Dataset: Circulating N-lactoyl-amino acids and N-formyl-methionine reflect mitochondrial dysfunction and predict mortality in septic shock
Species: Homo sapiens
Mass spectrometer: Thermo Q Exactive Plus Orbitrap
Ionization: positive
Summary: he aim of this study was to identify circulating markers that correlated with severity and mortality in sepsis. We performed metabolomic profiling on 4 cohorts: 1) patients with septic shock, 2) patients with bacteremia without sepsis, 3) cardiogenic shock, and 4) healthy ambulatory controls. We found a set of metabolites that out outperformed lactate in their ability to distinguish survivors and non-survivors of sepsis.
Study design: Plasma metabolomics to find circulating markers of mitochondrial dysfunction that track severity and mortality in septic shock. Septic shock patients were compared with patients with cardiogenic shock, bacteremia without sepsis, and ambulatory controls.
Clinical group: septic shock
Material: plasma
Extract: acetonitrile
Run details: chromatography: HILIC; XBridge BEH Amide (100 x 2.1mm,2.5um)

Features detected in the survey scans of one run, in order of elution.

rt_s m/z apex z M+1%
243 593.543 6.9e4 - -
244 146.060 1.4e6 1 10
244 132.081 7.2e5 - -
244 130.065 4.4e5 - -
244 560.306 3.6e5 - -
244 206.095 3.5e5 - -
244 390.121 2.7e5 - -
244 170.060 2.7e5 - -
244 431.169 2.1e5 - -
244 427.207 2.0e5 - -
244 143.073 1.9e5 - -
244 467.152 1.9e5 - -
244 117.057 1.8e5 - -
244 291.031 1.3e5 - -
244 115.054 1.3e5 - -
244 565.261 1.2e5 - -
244 338.150 1.1e5 - -
244 189.068 1.1e5 - -
244 427.160 1.1e5 - -
244 499.351 1.0e5 - -
244 115.039 9.9e4 - -
244 97.028 7.6e4 - -
246 513.299 1.2e6 1 33
246 126.012 1.1e6 - -
246 107.049 1.1e6 1 10
246 494.084 9.7e5 1 22
246 144.081 8.5e5 1 12
246 91.054 7.8e5 1 9
246 260.047 7.2e5 - -
246 353.170 5.6e5 - -
246 120.076 5.2e5 - -
246 318.052 5.1e5 1 12
246 516.066 4.6e5 - -
246 297.005 2.9e5 - -
246 285.144 2.7e5 - -
246 304.212 2.6e5 - -
246 317.102 2.5e5 - -
246 408.251 2.4e5 - -
246 475.133 2.4e5 - -
246 364.225 2.4e5 - -
246 503.278 2.3e5 - -
246 536.181 2.2e5 - -
246 607.312 1.8e5 1 47
246 462.267 1.5e5 - -
246 138.055 1.5e5 - -
246 760.584 1.4e5 - -
246 782.567 1.2e5 - -
246 180.102 1.1e5 - -
246 215.089 1.1e5 - -
246 380.256 1.0e5 - -
246 160.076 9.4e4 - -
246 156.102 7.9e4 - -
246 470.095 7.6e4 - -
246 155.093 7.2e4 - -
246 101.035 7.2e4 - -
247 453.151 9.6e5 1 18
247 190.086 5.1e5 - -
247 158.118 3.6e5 - -
247 77.038 3.4e5 - -
247 515.315 2.8e5 1 38
247 303.170 2.6e5 - -
247 93.070 2.3e5 - -
247 477.213 2.3e5 1 34
247 386.238 2.2e5 - -
247 74.024 1.8e5 - -
247 102.046 1.7e5 - -
247 383.133 1.7e5 - -
247 79.054 1.5e5 - -
247 105.070 1.4e5 - -
247 307.115 1.2e5 - -
247 119.073 1.2e5 - -
247 450.262 1.2e5 - -
247 456.213 1.0e5 - -
247 632.363 1.0e5 - -
247 104.062 9.6e4 - -
247 359.112 7.9e4 - -
247 426.285 7.9e4 - -
247 183.102 7.7e4 - -
247 218.092 6.9e4 - -
247 759.285 6.5e4 - -
248 94.065 1.3e6 - -
248 136.076 9.2e5 1 11
248 167.084 7.9e5 - -
248 198.062 6.7e5 - -
248 247.048 6.5e5 1 11
248 253.056 5.1e5 - -
248 578.338 4.5e5 - -
248 115.075 4.4e5 - -
248 622.364 3.8e5 - -
248 275.124 3.7e5 - -
248 666.387 3.1e5 1 25
248 85.028 3.0e5 - -
248 207.113 3.0e5 - -
248 428.249 2.6e5 - -
248 234.167 2.5e5 - -
248 668.400 2.4e5 - -
248 406.236 2.4e5 - -
248 423.126 2.3e5 - -
248 451.136 2.2e5 - -
248 384.222 2.1e5 - -
248 174.055 1.9e5 - -
248 833.479 1.8e5 - -
248 220.044 1.8e5 - -
248 148.076 1.6e5 - -
248 325.162 1.5e5 - -
248 570.320 1.4e5 - -
248 321.181 1.4e5 - -
248 342.212 1.4e5 - -
248 385.219 1.3e5 - -
248 758.568 1.3e5 - -
248 609.327 1.2e5 - -
248 173.081 1.0e5 - -
248 240.123 1.0e5 - -
248 475.247 1.0e5 - -
248 214.143 1.0e5 - -
248 436.122 1.0e5 - -
248 117.066 7.7e4 - -
248 501.198 7.1e4 - -
249 319.069 1.1e6 1 16
249 651.371 7.2e5 1 39
249 446.192 7.0e5 - -
249 74.071 6.7e5 - -
249 534.312 6.3e5 1 24
249 302.196 4.7e5 1 25
249 794.468 4.4e5 1 49
249 130.050 3.6e5 - -
249 339.166 2.9e5 - -
249 202.107 2.8e5 - -
249 163.086 2.2e5 - -
249 204.123 1.9e5 - -
249 330.166 1.8e5 - -
249 399.325 1.7e5 - -
249 516.274 1.6e5 - -
249 297.105 1.5e5 - -
249 706.384 1.5e5 - -
249 210.089 1.4e5 - -
249 381.315 1.3e5 - -
249 236.171 1.2e5 - -
249 211.053 1.2e5 - -
249 152.057 1.1e5 - -
249 615.315 9.7e4 - -
249 397.111 9.3e4 - -
249 150.055 8.4e4 - -
249 147.076 8.4e4 - -
249 611.379 8.0e4 - -
249 164.071 7.8e4 - -
249 313.079 6.6e4 - -
250 490.285 9.2e5 1 26
250 296.149 7.0e5 - -
250 254.059 4.4e5 - -
250 300.180 3.8e5 - -
250 430.091 3.8e5 - -
250 290.134 2.7e5 - -
250 673.353 2.6e5 1 35
250 228.026 2.5e5 - -
250 629.389 2.2e5 1 48
250 452.073 2.1e5 - -
250 206.045 1.4e5 - -
250 417.336 1.4e5 - -
250 529.294 1.4e5 - -
250 662.359 1.3e5 - -
250 323.160 1.3e5 - -
250 203.053 1.1e5 - -
250 345.142 1.1e5 - -
250 546.326 1.0e5 - -
250 333.078 9.9e4 - -
250 257.155 9.4e4 - -
250 175.119 9.1e4 - -
250 173.092 7.1e4 - -
251 154.050 3.2e5 - -
251 154.061 2.0e5 - -
251 664.369 2.0e5 1 41
251 536.133 1.6e5 - -
251 203.139 1.6e5 - -
251 256.097 1.6e5 - -
251 613.299 1.4e5 - -
251 138.013 1.4e5 - -
251 256.118 1.2e5 - -
251 135.003 1.2e5 - -
251 268.009 9.5e4 - -
251 654.228 9.2e4 - -
251 644.399 8.0e4 - -
251 168.065 8.0e4 - -
251 82.945 7.4e4 - -
251 487.337 7.2e4 - -
253 268.090 7.0e5 - -
253 304.161 3.7e5 - -
253 326.146 3.6e5 - -
253 287.160 2.8e5 - -
253 325.151 2.5e5 - -
253 303.084 2.1e5 - -
253 309.142 1.8e5 - -
253 223.021 1.6e5 - -
253 132.095 1.4e5 - -
253 158.093 1.3e5 - -
253 284.064 1.3e5 - -
253 257.100 8.3e4 - -
253 630.348 7.3e4 - -
253 153.066 6.7e4 - -
254 693.362 2.9e5 1 33
254 511.283 2.8e5 1 24
254 407.189 1.6e5 - -
254 760.484 1.6e5 1 57
254 340.102 1.2e5 - -
254 137.071 1.1e5 - -
254 479.202 1.1e5 - -
254 765.333 1.0e5 - -
254 208.118 9.8e4 - -
254 589.302 9.5e4 - -
254 698.318 9.5e4 - -
254 720.299 7.9e4 - -
254 311.146 7.6e4 - -
254 346.222 7.4e4 - -
254 657.312 6.7e4 - -
255 176.066 5.6e5 - -
255 489.299 5.0e5 1 26
255 439.182 4.3e5 - -
255 146.118 4.2e5 - -
255 363.162 3.5e5 - -
255 188.092 3.0e5 - -
255 502.117 2.8e5 - -
255 217.068 2.4e5 - -
255 137.069 2.3e5 - -
255 341.180 2.1e5 - -
255 191.081 1.9e5 - -
255 173.129 1.5e5 - -
255 87.094 1.5e5 - -
255 620.400 1.3e5 - -
255 461.164 1.2e5 - -
255 216.084 1.2e5 - -
255 170.081 9.7e4 - -
255 642.384 9.6e4 - -
255 176.139 7.6e4 - -
256 273.048 1.4e6 1 8
256 210.049 1.3e6 - -
256 667.275 9.7e5 1 34
256 297.154 6.8e5 - -
256 319.136 6.0e5 - -
256 366.187 4.9e5 - -
256 232.030 2.3e5 - -
256 103.050 2.0e5 - -
256 701.259 1.7e5 - -
256 235.092 1.6e5 - -
256 226.023 1.4e5 - -
256 184.064 1.4e5 - -
256 97.076 1.3e5 - -
256 165.063 1.2e5 - -
256 655.297 1.2e5 1 41
256 159.076 1.1e5 - -
256 266.106 1.1e5 - -
256 113.071 7.6e4 - -
256 142.061 6.3e4 - -
257 705.431 6.1e5 1 44
257 90.055 2.8e5 - -
257 132.066 2.6e5 - -
257 176.029 2.4e5 - -
257 187.058 1.9e5 - -
257 227.089 1.4e5 - -
259 230.139 8.3e5 1 11
259 283.033 5.3e5 - -
259 212.103 4.3e5 - -
259 640.369 3.5e5 1 34
259 240.084 2.5e5 - -
259 559.264 1.9e5 - -
259 477.263 1.7e5 - -
259 327.155 1.3e5 - -
259 258.054 1.3e5 - -
259 425.141 1.2e5 - -
259 286.114 8.9e4 - -
260 275.110 1.2e6 - -
260 576.106 7.1e5 1 21
260 618.384 5.6e5 1 32
260 263.139 4.6e5 1 15
260 519.088 4.5e5 1 24
260 209.056 4.1e5 - -
260 186.112 4.1e5 - -
260 289.040 3.1e5 - -
260 487.284 2.7e5 - -
260 582.126 2.5e5 - -
260 374.035 2.1e5 - -
260 200.092 2.1e5 - -
260 598.088 1.7e5 - -
260 189.123 1.6e5 - -
260 533.110 1.5e5 - -
260 179.045 1.3e5 - -
260 802.232 1.2e5 1 39
260 177.069 9.2e4 - -
260 390.009 9.0e4 - -
260 286.061 8.1e4 - -
260 492.191 7.5e4 - -
260 561.073 7.0e4 - -
260 216.080 6.5e4 - -
261 242.068 1.1e6 2 24
261 142.086 9.8e5 1 8
261 155.043 8.3e5 - -
261 396.043 8.0e5 1 16
261 191.114 7.4e5 - -
261 386.080 5.6e5 - -
261 256.118 5.2e5 - -
261 574.136 4.1e5 1 26
261 324.058 1.6e5 - -
261 160.042 1.6e5 - -
261 116.034 1.3e5 - -
261 126.012 1.1e5 - -
261 125.004 1.1e5 - -
261 368.048 1.0e5 - -
261 89.071 7.6e4 - -
261 134.058 7.0e4 - -
261 167.027 6.6e4 - -
262 472.152 7.7e5 1 23
262 467.177 3.3e5 1 23
262 111.053 2.5e5 - -
262 181.073 2.3e5 - -
262 514.173 2.2e5 1 25
262 171.017 1.8e5 - -
262 266.046 1.5e5 - -
262 258.073 1.5e5 - -
262 302.117 1.4e5 - -
262 215.064 1.3e5 - -
262 422.112 1.2e5 - -
262 546.254 1.1e5 - -
262 473.064 8.7e4 - -
262 606.348 8.5e4 - -
262 394.107 8.2e4 - -
262 448.113 8.2e4 - -
262 134.118 7.0e4 - -
262 551.210 6.7e4 - -
263 231.084 1.4e6 - -
263 114.055 1.2e6 - -
263 189.073 1.1e6 1 6
263 632.400 7.4e5 1 36
263 226.128 6.5e5 - -
263 530.178 5.0e5 1 25
263 637.355 4.0e5 1 41
263 615.374 4.0e5 1 47
263 552.160 3.7e5 1 21
263 403.320 3.2e5 1 29
263 163.096 3.2e5 - -
263 304.161 3.1e5 - -
263 227.083 3.0e5 - -
263 385.310 2.7e5 - -
263 682.379 2.4e5 1 46
263 124.076 2.3e5 - -
263 597.363 1.9e5 1 31
263 605.286 1.5e5 - -
263 247.106 1.5e5 - -
263 272.149 1.2e5 - -
263 152.069 1.0e5 - -
263 466.137 9.4e4 - -
263 604.333 8.5e4 - -
263 322.176 8.4e4 - -
263 483.171 8.0e4 - -
263 103.039 6.4e4 - -
265 268.090 1.1e6 1 10
265 277.096 5.0e5 - -
265 284.064 2.8e5 - -
265 924.495 2.7e5 1 50
265 140.038 2.0e5 - -
265 279.134 1.8e5 - -
265 906.485 1.8e5 1 56
265 746.468 1.6e5 1 46
265 344.158 1.6e5 - -
265 326.114 1.3e5 - -
265 329.084 9.4e4 - -
265 223.169 8.8e4 - -
265 659.337 8.1e4 - -
265 324.135 7.2e4 - -
266 348.238 7.1e5 1 21
266 172.083 3.7e5 - -
266 221.092 3.5e5 - -
266 194.065 3.3e5 - -
266 946.477 2.4e5 1 47
266 237.087 2.3e5 - -
266 182.081 2.3e5 - -
266 164.071 1.7e5 - -
266 210.039 1.4e5 - -
266 769.365 1.3e5 1 45
266 259.069 1.2e5 - -
266 243.074 8.5e4 - -
266 336.135 8.3e4 - -
266 479.242 8.2e4 - -
266 274.165 6.7e4 - -
267 199.063 1.4e6 1 8
267 337.176 8.2e5 1 17
267 430.066 6.9e5 1 25
267 176.066 4.4e5 - -
267 158.081 4.3e5 - -
267 288.101 3.6e5 - -
267 197.078 3.3e5 - -
267 275.124 3.0e5 - -
267 104.992 2.9e5 - -
267 319.165 2.6e5 - -
267 297.106 2.2e5 - -
267 160.097 1.8e5 - -
267 428.218 1.7e5 - -
267 463.283 1.7e5 - -
267 336.063 1.5e5 - -
267 665.260 1.4e5 - -
267 237.019 1.2e5 - -
267 220.108 1.2e5 - -
